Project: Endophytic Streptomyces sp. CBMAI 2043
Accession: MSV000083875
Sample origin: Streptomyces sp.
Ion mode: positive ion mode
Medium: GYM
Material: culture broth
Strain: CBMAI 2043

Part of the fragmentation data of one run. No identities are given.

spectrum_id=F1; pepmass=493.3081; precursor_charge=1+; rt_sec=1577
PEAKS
60.056=1
73.029=1
83.087=1
89.060=1
230.115=1
326.073=1
364.240=1
378.250=1
455.299=1
493.314=100
//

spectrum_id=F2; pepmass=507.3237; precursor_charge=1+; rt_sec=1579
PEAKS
74.099=1
89.060=1
90.976=1
113.061=1
210.184=1
211.208=1
261.185=1
340.938=1
452.250=1
507.330=100
//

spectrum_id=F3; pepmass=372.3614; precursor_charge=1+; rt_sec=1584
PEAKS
75.026=100
76.027=7
88.058=19
90.036=13
102.073=7
106.068=30
108.046=6
249.113=4
335.331=5
372.364=74
//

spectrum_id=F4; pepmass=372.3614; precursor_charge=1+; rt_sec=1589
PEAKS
73.049=8
74.042=8
75.026=100
76.025=6
88.058=30
90.037=8
106.068=33
108.046=6
335.333=11
372.366=61
//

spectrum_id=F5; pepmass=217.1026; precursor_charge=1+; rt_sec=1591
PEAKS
62.982=6
95.049=4
107.085=5
157.102=8
179.026=23
185.098=9
188.106=7
192.152=14
205.125=36
217.105=100
//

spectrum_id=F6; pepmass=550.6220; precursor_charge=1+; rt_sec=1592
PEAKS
57.070=1
206.022=1
239.237=1
251.103=2
296.331=1
348.106=1
357.141=1
401.147=1
413.305=1
550.628=100
//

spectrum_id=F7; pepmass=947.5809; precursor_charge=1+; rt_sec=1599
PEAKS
291.234=1
409.260=1
540.367=1
638.888=1
685.027=1
861.475=1
930.448=1
941.489=1
947.591=100
//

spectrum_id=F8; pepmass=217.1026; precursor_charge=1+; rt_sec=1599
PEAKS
69.032=7
131.087=6
149.113=9
159.081=6
163.037=14
164.084=10
177.093=5
189.089=14
203.145=14
217.105=100
//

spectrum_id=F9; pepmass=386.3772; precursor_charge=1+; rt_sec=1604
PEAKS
75.026=31
76.028=2
77.023=1
102.073=6
104.052=6
116.089=1
120.084=6
121.086=1
122.063=2
386.382=100
//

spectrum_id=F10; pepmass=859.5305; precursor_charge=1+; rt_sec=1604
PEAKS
859.541=100
//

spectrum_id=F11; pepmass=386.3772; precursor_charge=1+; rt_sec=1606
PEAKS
75.026=41
76.026=2
77.023=2
93.035=2
102.073=6
104.052=4
120.084=8
121.086=1
122.063=1
386.381=100
//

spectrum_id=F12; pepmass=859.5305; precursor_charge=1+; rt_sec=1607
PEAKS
773.427=1
859.539=100
//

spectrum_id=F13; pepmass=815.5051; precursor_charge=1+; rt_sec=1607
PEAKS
815.513=100
//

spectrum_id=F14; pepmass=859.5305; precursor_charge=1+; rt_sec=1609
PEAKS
289.106=1
859.540=100
//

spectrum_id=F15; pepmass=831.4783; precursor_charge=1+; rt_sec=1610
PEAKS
831.488=100
//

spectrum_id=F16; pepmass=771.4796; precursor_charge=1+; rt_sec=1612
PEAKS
771.487=100
//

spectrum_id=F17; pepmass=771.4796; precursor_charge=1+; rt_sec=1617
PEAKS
771.488=100
//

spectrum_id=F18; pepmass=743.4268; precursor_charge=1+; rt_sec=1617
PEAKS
743.435=100
//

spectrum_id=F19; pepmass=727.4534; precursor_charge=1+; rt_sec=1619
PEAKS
727.461=100
//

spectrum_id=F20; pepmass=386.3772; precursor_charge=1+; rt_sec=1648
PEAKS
62.990=1
75.026=37
76.027=3
77.023=2
102.074=8
104.053=3
120.084=11
122.062=3
134.100=2
386.381=100
//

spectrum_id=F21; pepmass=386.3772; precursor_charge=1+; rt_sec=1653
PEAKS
75.026=31
76.027=4
90.035=1
93.036=2
102.073=7
104.053=6
120.085=7
122.081=1
213.160=1
386.382=100
//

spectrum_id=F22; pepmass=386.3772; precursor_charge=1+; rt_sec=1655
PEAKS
75.026=46
89.059=4
93.035=2
95.033=2
102.073=2
103.077=1
104.053=4
120.084=14
333.168=3
386.382=100
//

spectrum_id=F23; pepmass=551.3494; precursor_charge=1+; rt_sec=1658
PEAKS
551.357=100
551.633=15
//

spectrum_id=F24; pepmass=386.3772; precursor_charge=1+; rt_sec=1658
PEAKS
75.026=42
86.104=3
89.060=3
93.037=3
102.073=8
104.053=8
116.087=3
120.084=10
122.064=3
386.382=100
//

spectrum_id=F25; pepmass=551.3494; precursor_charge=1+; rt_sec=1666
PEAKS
241.131=1
551.356=100
//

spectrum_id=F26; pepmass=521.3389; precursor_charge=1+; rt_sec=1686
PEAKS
81.070=1
89.057=1
112.049=1
127.033=1
311.293=1
353.226=1
381.182=1
422.224=1
437.235=1
521.345=100
//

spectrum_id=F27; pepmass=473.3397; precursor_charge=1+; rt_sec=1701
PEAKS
89.061=1
95.049=1
153.129=1
279.019=1
473.346=100
//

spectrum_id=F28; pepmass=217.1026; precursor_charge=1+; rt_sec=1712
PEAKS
91.053=17
95.083=18
121.143=9
133.061=12
133.088=9
149.096=9
162.128=13
163.076=16
205.121=41
217.104=100
//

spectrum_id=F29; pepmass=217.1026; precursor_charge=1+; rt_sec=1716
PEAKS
107.086=10
163.076=20
171.119=5
175.110=7
184.124=16
203.819=2
204.932=8
205.126=16
217.105=100
//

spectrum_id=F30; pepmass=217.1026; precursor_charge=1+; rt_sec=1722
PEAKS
55.054=14
79.053=17
118.036=19
123.045=28
160.075=23
175.038=16
177.089=15
203.144=32
205.126=34
217.105=100
//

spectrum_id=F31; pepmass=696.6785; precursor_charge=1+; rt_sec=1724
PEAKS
119.033=3
120.085=2
133.050=2
149.045=8
150.043=5
234.077=3
368.372=4
414.359=5
564.001=4
696.686=100
//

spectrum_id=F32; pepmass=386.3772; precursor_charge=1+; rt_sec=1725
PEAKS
75.026=39
76.027=4
90.063=5
93.038=4
120.086=4
122.062=3
252.231=4
287.145=4
347.216=3
386.380=100
//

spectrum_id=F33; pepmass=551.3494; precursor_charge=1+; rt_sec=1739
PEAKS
223.066=1
235.165=1
355.068=1
510.483=1
551.356=100
//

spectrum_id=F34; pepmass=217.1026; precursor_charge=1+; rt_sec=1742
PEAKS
57.069=11
91.051=10
123.080=9
178.098=25
191.168=5
203.144=7
204.936=2
205.126=17
217.106=100
//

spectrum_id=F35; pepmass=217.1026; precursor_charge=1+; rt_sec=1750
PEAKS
58.065=16
85.026=5
143.084=6
149.060=6
159.075=8
163.076=8
203.145=10
204.126=5
205.125=12
217.104=100
//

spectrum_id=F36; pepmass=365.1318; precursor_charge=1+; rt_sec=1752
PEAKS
60.081=31
71.084=37
98.985=60
163.001=26
163.074=28
195.059=100
221.166=22
243.100=21
267.020=29
324.322=33
//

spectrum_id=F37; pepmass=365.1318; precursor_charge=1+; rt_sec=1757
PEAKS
59.048=9
89.061=4
98.982=3
101.062=7
104.992=3
233.074=4
241.191=4
243.102=4
325.143=5
365.137=100
//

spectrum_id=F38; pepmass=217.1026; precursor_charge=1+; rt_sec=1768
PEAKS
55.018=17
93.068=11
121.066=5
123.077=7
136.088=13
163.036=6
165.126=16
204.932=8
205.125=9
217.104=100
//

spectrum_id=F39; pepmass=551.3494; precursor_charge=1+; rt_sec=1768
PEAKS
464.379=1
551.355=100
//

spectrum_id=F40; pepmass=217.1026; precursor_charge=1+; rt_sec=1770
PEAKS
98.107=14
130.076=15
133.069=11
149.117=13
164.124=23
177.094=12
177.130=21
178.123=14
205.120=19
217.105=100
//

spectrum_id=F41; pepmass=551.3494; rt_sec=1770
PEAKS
133.085=1
233.036=1
298.348=1
331.149=1
425.211=1
465.244=1
533.440=1
551.356=100
//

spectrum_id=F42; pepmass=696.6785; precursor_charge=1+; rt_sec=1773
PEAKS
88.058=2
133.049=5
134.052=3
149.044=6
261.110=3
311.297=4
414.354=3
415.367=2
633.092=2
696.685=100
//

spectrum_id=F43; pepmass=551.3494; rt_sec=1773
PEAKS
71.084=1
85.101=1
325.137=1
511.409=1
513.259=1
551.354=100
//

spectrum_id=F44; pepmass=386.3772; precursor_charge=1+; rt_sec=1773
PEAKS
75.026=31
76.026=2
89.060=3
93.035=4
102.076=3
118.072=2
120.084=5
122.064=5
349.189=2
386.381=100
//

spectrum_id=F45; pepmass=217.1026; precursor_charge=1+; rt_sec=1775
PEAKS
151.112=8
162.115=1
187.127=1
190.128=1
192.150=5
203.146=12
205.120=22
217.105=100
//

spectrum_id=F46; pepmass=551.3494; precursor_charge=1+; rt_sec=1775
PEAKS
57.070=1
58.064=1
74.096=1
111.040=1
144.078=1
199.092=1
262.111=1
303.141=1
343.147=1
551.356=100
//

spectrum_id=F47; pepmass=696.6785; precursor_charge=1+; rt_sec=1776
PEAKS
73.047=2
88.058=2
102.074=5
133.051=11
149.045=2
162.077=1
311.291=7
443.402=3
680.659=1
696.687=100
//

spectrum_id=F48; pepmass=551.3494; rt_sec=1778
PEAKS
57.070=1
58.066=1
87.091=1
128.108=1
298.345=1
315.175=1
485.174=1
548.856=1
551.356=100
//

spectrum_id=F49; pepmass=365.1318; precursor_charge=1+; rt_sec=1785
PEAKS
60.081=8
97.099=3
111.081=7
155.050=4
217.108=6
243.100=6
243.122=2
287.161=8
324.359=5
365.137=100
//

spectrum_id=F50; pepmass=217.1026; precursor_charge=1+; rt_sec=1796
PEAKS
137.098=2
147.115=2
149.899=1
150.107=5
177.149=6
179.133=2
201.166=2
203.143=4
205.121=12
217.105=100
//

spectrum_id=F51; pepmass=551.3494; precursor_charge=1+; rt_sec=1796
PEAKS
84.016=1
87.091=1
101.021=1
156.077=1
199.093=1
282.977=1
342.933=1
467.184=1
485.358=1
551.356=100
//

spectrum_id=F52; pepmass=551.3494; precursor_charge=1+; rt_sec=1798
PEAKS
58.065=1
89.060=1
111.041=1
133.087=1
170.090=1
199.095=1
259.153=1
315.155=1
465.246=1
551.356=100
//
